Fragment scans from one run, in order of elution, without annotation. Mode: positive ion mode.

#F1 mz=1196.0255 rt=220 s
dominant, 30-100%: 1196.0275
intermediate, 10-30%: 145.0934 201.0657 215.1237 231.1144 253.0975 305.1423 375.2414 486.2030 614.5658 648.1135 676.2380 701.8072 797.3967 824.7476 851.6671 866.0311 878.5609 883.0652 926.3000 951.3665 1027.0616 1088.5056 1101.4501 1118.4700 1139.4994 1173.0282 1187.5470

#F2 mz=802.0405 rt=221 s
dominant, 30-100%: 129.1037 136.0763 802.0388
intermediate, 10-30%: 86.0957 340.1615 622.0266 793.7183 798.0173 798.7025
minor, 0-10%: 119.0354 140.0024 277.1115 313.1381 421.0351 452.1150 497.4141 683.6441 707.6216 744.0110 764.1843 765.0093 771.1497 778.3450 793.0577 793.3688 798.3755 800.0252 800.4188

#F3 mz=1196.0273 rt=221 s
dominant, 30-100%: 1196.0242
minor, 0-10%: 129.1077 218.0589 247.1470 253.1662 256.1198 298.1220 308.0898 373.1838 418.2931 455.1761 468.5016 527.2525 595.3068 622.0050 652.1451 696.3378 749.3494 773.2803 904.5088 967.4692 1013.3343 1041.9960 1082.9224 1117.0276 1128.4320 1139.5068 1140.5048

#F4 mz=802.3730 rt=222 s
dominant, 30-100%: 802.3754
intermediate, 10-30%: 86.0986 129.1008 136.0764 789.0242 798.3489
minor, 0-10%: 137.0735 157.0421 183.0542 215.0634 216.0505 237.0327 242.1887 259.0905 350.0103 361.1905 386.1459 416.1214 468.0631 611.3149 622.0261 644.0162 662.8692 792.7067 793.0480 798.2257 798.6679 799.3696

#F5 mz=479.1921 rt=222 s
dominant, 30-100%: 189.0526 291.1440
intermediate, 10-30%: 190.0582 292.1422
minor, 0-10%: 115.0567 122.0825 143.0500 147.0430 147.0893 149.0676 156.9294 161.0603 164.0881 191.0801 192.0823 217.0989 228.1884 232.1114 273.1333 291.1032 291.2346 293.1528 305.1323 461.1941 464.2593 477.2747 477.3119 479.1901

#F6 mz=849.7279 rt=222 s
dominant, 30-100%: 846.7282 847.7150 849.7293
intermediate, 10-30%: 84.0885 113.0736 129.1018 136.0771 153.0468 153.0692 177.1272 212.0522 241.1056 263.0719 270.1775 272.0052 289.1367 536.2911 591.9313 621.7944 701.0122 764.3466 771.7761 804.8619 824.6931 845.7261 846.3954 847.4375 848.0454

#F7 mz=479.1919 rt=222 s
dominant, 30-100%: 189.0533 291.1429
intermediate, 10-30%: 292.1475
minor, 0-10%: 115.0542 146.0845 147.0431 147.0876 149.0731 161.0584 162.0637 163.0870 171.0439 173.0719 183.1160 189.0085 190.0550 191.0816 192.0642 228.1100 246.1246 273.1349 275.1121 293.1481 476.1810 479.1920

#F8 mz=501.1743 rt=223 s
dominant, 30-100%: 501.1735
intermediate, 10-30%: 190.0565
minor, 0-10%: 116.9911 118.0896 121.0604 143.0539 143.0728 162.1224 178.0927 189.0511 215.1373 243.0554 246.0068 260.9907 291.8840 300.3433 319.0882 345.7123 345.8214 351.1276 359.0652 375.1315 426.8785 444.1470 446.6875 471.1557 485.0756 498.1506

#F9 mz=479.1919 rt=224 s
dominant, 30-100%: 189.0522 291.1425
intermediate, 10-30%: 115.0554 147.0405 161.0593 191.0812 264.0644 292.1474 452.1060
minor, 0-10%: 86.0627 143.0475 159.0977 162.1129 173.0646 189.0121 190.0595 213.0346 213.9731 228.1104 273.1339 291.0665 315.0975 318.9269 325.1602 345.1795 387.1495 432.4640 477.1564

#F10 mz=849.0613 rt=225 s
dominant, 30-100%: 846.4780 846.9820 849.0598
intermediate, 10-30%: 86.0993 129.1036 158.0902 269.0369 309.0561 323.0867 517.5592 534.2198 542.9010 585.7786 590.1329 631.2202 632.2538 704.8400 735.6359 740.2985 744.2949 768.9143 811.3597 843.0596 843.7222 845.3752 846.7096 847.3364 847.4895

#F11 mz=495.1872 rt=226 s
dominant, 30-100%: 189.0539 307.1387
intermediate, 10-30%: 191.0818 208.1059 308.1423
minor, 0-10%: 85.0256 105.0314 115.0530 116.0595 129.0531 133.0598 139.0522 147.0501 148.0551 161.0572 163.0681 171.0481 172.0478 190.0571 225.0951 307.1034 309.1547 346.0959 396.1640 404.9358 435.1229 440.4041 468.9870

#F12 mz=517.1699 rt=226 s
dominant, 30-100%: 517.1725
intermediate, 10-30%: 146.9592 149.0696 189.0500 299.1342 400.1238 497.1955
minor, 0-10%: 162.1091 163.0759 207.0539 218.9122 231.8568 263.0930 300.1345 321.0778 350.2355 413.1598 419.9655 444.0617 448.6967 457.7916 468.9547 472.1460 476.6691 477.9534 482.5294 491.1938 495.0959

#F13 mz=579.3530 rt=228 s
dominant, 30-100%: 89.0615 133.0849 155.0995 177.1109 189.0520 221.1371
intermediate, 10-30%: 87.0473 111.0738 124.0798 133.0649 134.0899 171.0424 185.1040 189.1371 192.0667 199.1212 275.1508 391.1906 392.1936 405.2051 463.1977 464.1956 485.3918 496.3297 533.1231 552.2294 554.2542
minor, 0-10%: 258.1250

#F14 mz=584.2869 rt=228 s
dominant, 30-100%: 189.1368 584.2884
intermediate, 10-30%: 89.0632 133.0842 177.1082 188.1021 189.0511 221.1378 275.1465 343.1763
minor, 0-10%: 95.0889 122.0636 144.0767 146.0904 155.0180 183.1187 190.1394 204.0772 204.1411 210.1176 257.7115 276.1556 279.8270 285.1287 299.1333 438.2392 463.1984 558.0290

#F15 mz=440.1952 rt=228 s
dominant, 30-100%: 177.0539 323.0898
intermediate, 10-30%: 123.0442 124.0829 145.0252 188.1057 189.0507 207.1125 235.1451 388.0792 396.1984 422.1757 429.4772
minor, 0-10%: 117.0454 131.0636 136.1162 171.0748 201.0469 206.1165 226.0382 236.0842 256.1246 341.2200 411.1543 412.6663 413.2974 420.3185 424.1899

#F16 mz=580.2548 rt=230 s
dominant, 30-100%: 189.0538 275.1514 463.1976 464.2008 580.2543
intermediate, 10-30%: 89.0611 185.1072 190.0571 258.1227 363.1818 551.2318
minor, 0-10%: 115.0527 133.0898 143.0498 146.0948 147.0447 161.0555 168.0785 171.0405 177.0579 189.1367 199.1252 259.1275 276.1530 345.1702 346.1614 552.2103 552.2455

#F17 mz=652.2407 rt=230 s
dominant, 30-100%: 189.0531 464.1941
intermediate, 10-30%: 258.1208 447.1717 465.1948
minor, 0-10%: 115.0534 117.0798 147.0443 159.1360 161.0602 162.0570 171.0448 190.0565 191.0792 192.0668 258.0936 337.0997 345.1467 355.1079 412.2332 448.1801 466.1971 512.9692 517.1316 596.5686 631.0265 638.1658 652.2393

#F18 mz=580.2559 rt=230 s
dominant, 30-100%: 189.0534 275.1476 463.1954 580.2561
intermediate, 10-30%: 185.1054 258.1245 345.1699 464.1974 551.2308 552.2363
minor, 0-10%: 89.0622 133.0647 143.0508 147.0453 161.0578 167.0784 168.0854 171.0393 190.0553 192.0596 192.0800 208.1063 276.1450 346.1546 360.1657 363.1862 393.2066 465.2023

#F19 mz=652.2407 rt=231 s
dominant, 30-100%: 189.0532 464.1927
intermediate, 10-30%: 161.0582 190.0590 447.1625 465.1990 652.2405
minor, 0-10%: 77.8948 115.0540 137.0554 143.0510 147.0439 162.0620 171.0430 191.0798 204.0861 257.0871 257.1439 258.1171 275.1497 362.0280 446.1855 448.1695 500.9564 549.7635 631.0148 649.2708 650.2341

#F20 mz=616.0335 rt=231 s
dominant, 30-100%: 227.9235 245.9365 247.9329 267.9377 269.9355 287.9473 331.9554 351.9552 393.9653 455.9814 475.9963 540.0041 558.0180
intermediate, 10-30%: 131.0856 133.0880 177.1085 203.9829 210.9192 212.9121 229.9205 242.9245 244.9247 246.9195 265.9410 268.9163 288.1638 289.9405 329.9587

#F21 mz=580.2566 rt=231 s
dominant, 30-100%: 189.0531 275.1485 463.1980 551.2305 580.2520
intermediate, 10-30%: 147.0442 258.1224 464.1953 552.2334
minor, 0-10%: 115.0556 149.0707 161.0586 168.0783 171.0413 185.1040 186.1040 190.0568 274.7758 276.1526 345.1700 346.1652 347.1570 363.1837 364.1759 465.2057 548.0306 568.7473 577.2878

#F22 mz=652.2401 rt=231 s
dominant, 30-100%: 189.0526 464.1887
intermediate, 10-30%: 161.0604 190.0560 447.1638 465.1950 652.2443
minor, 0-10%: 89.0660 115.0525 143.0506 147.0445 162.0568 163.0831 171.0434 192.0562 258.1189 446.1773 465.1033 622.0275

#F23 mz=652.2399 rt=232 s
dominant, 30-100%: 189.0529 464.1898
intermediate, 10-30%: 190.0565 447.1633 465.1930 652.2455
minor, 0-10%: 89.0655 115.0564 133.0842 143.0489 144.0793 147.0419 147.0956 149.0653 161.0607 163.0839 171.0462 191.0744 210.1124 221.1415 257.1849 258.1186 274.1137 275.1491 448.1652 466.1878 650.3300 650.7025

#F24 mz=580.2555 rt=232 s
dominant, 30-100%: 189.0535 275.1495 463.1974 580.2521
intermediate, 10-30%: 115.0562 147.0430 161.0600 171.0432 185.1065 190.0549 258.1225 276.1542 345.1702 363.1859 464.1992 551.2292
minor, 0-10%: 116.0507 120.0347 121.0786 133.0672 143.0488 191.0816 279.0630 284.1032 346.1653 364.1903 465.2010 552.2307

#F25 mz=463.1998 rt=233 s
dominant, 30-100%: 189.0536
intermediate, 10-30%: 190.0523 258.1211 275.1467 463.1989
minor, 0-10%: 111.1180 115.0560 133.0630 134.1021 143.0413 148.0699 161.0543 169.1090 173.1264 187.0853 189.0235 225.8119 234.1476 256.0904 258.8740 259.1205 275.0799 297.9864 331.2164 422.0257 432.6523 444.2727 461.3755

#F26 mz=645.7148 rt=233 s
dominant, 30-100%: 644.0112
intermediate, 10-30%: 189.0547
minor, 0-10%: 89.0615 102.0725 128.0371 133.0837 133.1010 140.9684 145.0746 171.0506 185.1308 199.1335 206.1238 221.1372 222.0293 258.1491 265.1586 271.2032 338.0646 396.3182 415.3209 433.3192 434.3257 519.8204 534.2659 567.3229 593.3715 638.3873

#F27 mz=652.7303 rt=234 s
dominant, 30-100%: 89.0582 133.0836 177.1151 189.0522 204.0903 221.1389 464.1955
intermediate, 10-30%: 115.0527 117.0893 124.0807 134.0901 146.0867 147.0432 155.0996 161.1156 190.0560 193.0786 199.1228 222.1404 243.1496 257.1841 265.1583 276.1861 285.0635 355.1021 465.1976 604.2463 612.7447

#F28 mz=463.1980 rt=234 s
dominant, 30-100%: 189.0546 258.1202 275.1497
intermediate, 10-30%: 133.0642 162.0665 190.0605 191.0890 276.1464 365.1375
minor, 0-10%: 115.0545 126.0534 143.0444 151.0797 161.0559 172.0587 177.0202 203.0237 257.1639 265.0457 275.1108 304.1217 315.0438 324.9070 373.3659 419.2011 425.3600 428.2967 431.2522

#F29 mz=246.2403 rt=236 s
dominant, 30-100%: 246.2387
intermediate, 10-30%: 227.1820 228.2336
minor, 0-10%: 99.9859 109.1033 112.9983 136.9282 149.1308 153.0717 155.0090 171.0963 188.9182 201.0083 203.1111 214.0310 224.0637 224.1180 233.1281 236.1178 237.1365

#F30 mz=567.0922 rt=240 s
dominant, 30-100%: 89.0599 124.0810 133.0853 155.0991 527.2036
intermediate, 10-30%: 87.0456 102.0697 111.0753 146.0943 166.0885 168.1086 177.1130 199.1253 243.1521 353.2177 411.2231 414.2361 429.2359 545.2055
minor, 0-10%: 179.0634 190.1205 219.1199 221.1337 271.1267 360.1697 467.1788 546.2155 562.2291

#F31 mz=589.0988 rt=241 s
dominant, 30-100%: 89.0618 124.0816 133.0871 177.1109
intermediate, 10-30%: 80.0572 87.0469 102.0680 144.0769 146.0931 155.1004 168.1078 199.1252 210.1163 221.1365 243.1448 276.1533 279.8202 413.2297 493.1903 511.2052 529.2121
minor, 0-10%: 309.1909 351.1982 395.2311 431.2087 431.2476 545.2168 551.3071

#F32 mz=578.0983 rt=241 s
dominant, 30-100%: 89.0615 124.0805 133.0853 155.1005 177.1114 221.1384
intermediate, 10-30%: 80.0559 87.0459 102.0676 146.0958 168.1060 189.0560 199.1247 265.1623
minor, 0-10%: 156.0994 164.9241 176.0833 178.1153 188.1012 219.0867 276.1526 309.1785 320.1768 364.1801 415.2528 422.2260 567.8102 576.3105

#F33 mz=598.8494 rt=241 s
dominant, 30-100%: 89.0613 133.0858 146.0928 166.0898 177.1103
intermediate, 10-30%: 87.0468 90.0651 102.0700 124.0812 131.0696 135.1100 155.1015 161.0654 168.1156 188.1050 199.1269 204.0775 210.1164 221.1343 232.1279 253.1296 254.1431 276.1483 437.2374 522.3521 558.2679 595.3322 597.0861

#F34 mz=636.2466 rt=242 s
dominant, 30-100%: 189.0525 448.1980
intermediate, 10-30%: 115.0522 258.1207 431.1671 449.1968 626.0906 636.2459
minor, 0-10%: 116.0696 133.0652 171.0405 174.0475 175.0935 190.0612 191.0785 275.1506 405.7366 430.1807 450.2014 463.1975 464.1992 464.2219 571.1942 583.1518 604.5801 619.2304 625.8369 633.2380

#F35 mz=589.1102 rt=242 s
dominant, 30-100%: 80.0577 89.0617 124.0826 133.0848 146.0922 168.1068 177.1124
intermediate, 10-30%: 87.0450 102.0669 134.0893 142.9432 155.0987 175.0953 189.0559 190.1218 199.1240 221.1397
minor, 0-10%: 188.1014 210.1121 271.1634 411.2159 413.2466 464.2071 508.1933 523.2412 525.5560 529.2152 587.2322

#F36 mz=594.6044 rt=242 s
dominant, 30-100%: 89.0607 102.0689 124.0785 133.0864 155.0981 166.0901 177.1118 204.0822 413.2410 414.2438 511.1997 529.2166
intermediate, 10-30%: 80.0567 90.0654 146.0946 188.1024 199.1143 221.1219 258.1593 265.1634 298.1633 313.1542 393.2066 395.2131 431.2354 530.2064 547.2178 570.2439

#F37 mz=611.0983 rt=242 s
dominant, 30-100%: 87.0452 89.0601 133.0856 155.0986 177.1094 221.1371 609.3351 611.0950
intermediate, 10-30%: 80.0592 102.0644 124.0797 134.0903 145.0775 166.0882 168.1066 188.1009 189.0509 199.1245 210.1151 219.1161 232.1302 243.1560 254.1459 272.8179 309.1914 323.8428 528.2072 545.2090

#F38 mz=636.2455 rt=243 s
dominant, 30-100%: 189.0529 448.1968 633.3543
intermediate, 10-30%: 89.0619 133.0821 177.1114 449.1938 632.8582 633.1092 633.6159 633.8594 636.2507
minor, 0-10%: 102.0727 124.0828 134.0688 147.0453 149.0711 155.1033 166.0870 171.0487 173.0582 175.0848 188.1000 190.0618 210.1174 275.1472 431.1687 432.1691

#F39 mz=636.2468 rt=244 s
dominant, 30-100%: 189.0544 448.1982
intermediate, 10-30%: 89.0627 133.0865 161.0581 177.1112 431.1701 449.1999 633.1096 633.3586 636.2500
minor, 0-10%: 87.0449 102.0690 146.0940 166.0896 171.0447 173.0576 188.1012 190.0542 210.1203 221.1381 232.1268 258.1215 275.1498 276.1531 289.1679 632.8568 633.6068

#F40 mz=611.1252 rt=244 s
dominant, 30-100%: 89.0613 124.0825 133.0866 155.0969 177.1102 571.2679
intermediate, 10-30%: 80.0580 87.0456 90.0647 102.0685 146.0961 168.1029 175.0945 189.0519 199.1170 212.1305 219.1179 221.1377 243.1476 265.1566 283.1761 589.2770 609.3038
minor, 0-10%: 117.0921 134.0905 204.7725 232.1254 572.2272

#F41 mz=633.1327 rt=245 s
dominant, 30-100%: 89.0620 133.0856 155.0988 177.1109 189.0529 448.1956
intermediate, 10-30%: 87.0470 102.0689 124.0801 144.0788 146.0923 175.0942 190.1198 199.1245 221.1347 265.1658
minor, 0-10%: 90.0681 117.0892 131.0702 134.0896 161.0604 166.0916 168.1046 173.0621 178.1148 243.1479 431.1681 449.1947

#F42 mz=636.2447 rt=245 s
dominant, 30-100%: 89.0616 124.0805 133.0859 155.0996 177.1122 189.0541 448.1986
intermediate, 10-30%: 80.0563 87.0461 102.0686 111.0728 146.0950 161.0599 168.1065 175.0962 190.1179 199.1234 210.1171 221.1349 265.1636 431.1728 449.1985 636.2496
minor, 0-10%: 142.0956 143.0488 144.0726 212.1328 633.0942

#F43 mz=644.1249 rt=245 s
dominant, 30-100%: 89.0618 133.0855 146.0923 177.1102 199.1219
intermediate, 10-30%: 80.0571 102.0693 124.0808 155.0973 166.0890 168.1073 178.1131 221.1387 232.1279 243.1500 287.1542 642.6170
minor, 0-10%: 87.0450 117.0899 138.0556 144.0762 164.1051 188.1002 189.0477 210.1177 222.1430 235.8115 642.2819

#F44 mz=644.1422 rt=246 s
dominant, 30-100%: 89.0621 133.0861 146.0938 177.1111 221.1371
intermediate, 10-30%: 80.0564 87.0463 102.0699 117.0937 124.0775 155.0996 168.1045 190.1194 199.1255 243.1491 265.1629
minor, 0-10%: 131.0691 134.0884 144.0729 166.0897 188.1089 204.0857 212.1348 283.1744 353.2173 371.2263 641.0115 641.5171

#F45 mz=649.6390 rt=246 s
dominant, 30-100%: 89.0624 124.0792 131.0705 133.0865 177.1127
intermediate, 10-30%: 87.0433 117.0924 144.0770 146.0941 155.1050 168.1071 179.1170 188.1031 193.1198 195.9134 221.1370 253.1320 254.1496 265.1676 280.1584 298.1692 325.9342 337.1113 338.8660 345.1396 457.0670 492.9561 647.3375

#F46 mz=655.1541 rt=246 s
dominant, 30-100%: 89.0616 133.0865 177.1116
intermediate, 10-30%: 87.0459 102.0697 124.0811 155.1002 175.0970 199.1271 221.1385
minor, 0-10%: 80.0569 107.0718 131.0704 134.0904 146.0940 166.0887 168.1077 178.1171 190.1180 210.1147 232.1286 235.7957 243.1478 265.1676 283.1709 309.1877 315.1790 653.3690

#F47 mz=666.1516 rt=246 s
dominant, 30-100%: 89.0618 133.0858 146.0942 155.0997 177.1118 221.1368
intermediate, 10-30%: 80.0569 87.0465 102.0701 124.0820 166.0903 168.1078 199.1260 243.1548 664.2825
minor, 0-10%: 117.0918 131.0724 134.0932 144.0793 164.1045 175.0954 190.1208 210.1182 232.1247 255.1469 265.1637 309.1890 371.2267

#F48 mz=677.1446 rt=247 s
dominant, 30-100%: 89.0614 133.0867 166.0882 177.1117 188.1029 221.1389 675.6390 677.1385
intermediate, 10-30%: 80.0592 87.0449 102.0719 124.0822 137.0652 144.0801 146.0935 168.1058 175.0957 199.1237 210.1152 232.1255 254.1476 263.1431 265.1470 276.1564 463.2538 551.2969 673.8936 675.3823

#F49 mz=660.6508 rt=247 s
dominant, 30-100%: 89.0614 124.0808 133.0875 144.0795 166.0930 177.1124 221.1355 243.1537
intermediate, 10-30%: 80.0597 87.0462 102.0696 155.0998 161.1154 163.0268 168.1095 188.1056 199.1210 210.1159 222.1415 249.1388 250.1134 257.8178 275.1485 276.1682 283.1726 320.1842 641.0090 658.2100

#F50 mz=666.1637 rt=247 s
dominant, 30-100%: 89.0621 124.0825 133.0866 177.1120 221.1383
intermediate, 10-30%: 80.0580 102.0699 117.0923 144.0778 146.0945 155.0999 168.1088 190.1216 199.1310 243.1510 622.0316
minor, 0-10%: 87.0462 113.0603 131.0770 133.0623 134.0888 178.1160 210.1200 232.1288 353.2000 485.3127 664.2804 664.6489

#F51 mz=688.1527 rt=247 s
dominant, 30-100%: 89.0615 133.0862 177.1108 221.1375 688.1465
intermediate, 10-30%: 87.0441 102.0695 124.0804 131.0710 146.0946 155.0995 166.0906 168.1052 188.1042 190.1215 199.1212 210.1161 263.1380 265.1571 686.3820 686.6524
minor, 0-10%: 117.0928 144.0772 175.0980 199.0970 277.0942 315.1944 371.2361

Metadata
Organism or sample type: Homo sapiens
Mass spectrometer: impact
Sample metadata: material: feces; extract: ethanol-water (9:1); method: C18 reverse phase, ESI positive, Maxis Impact HD; time: day 2; clinical group: healthy
Study: Malawi Legume Study
Keywords: Stool, metabolomics
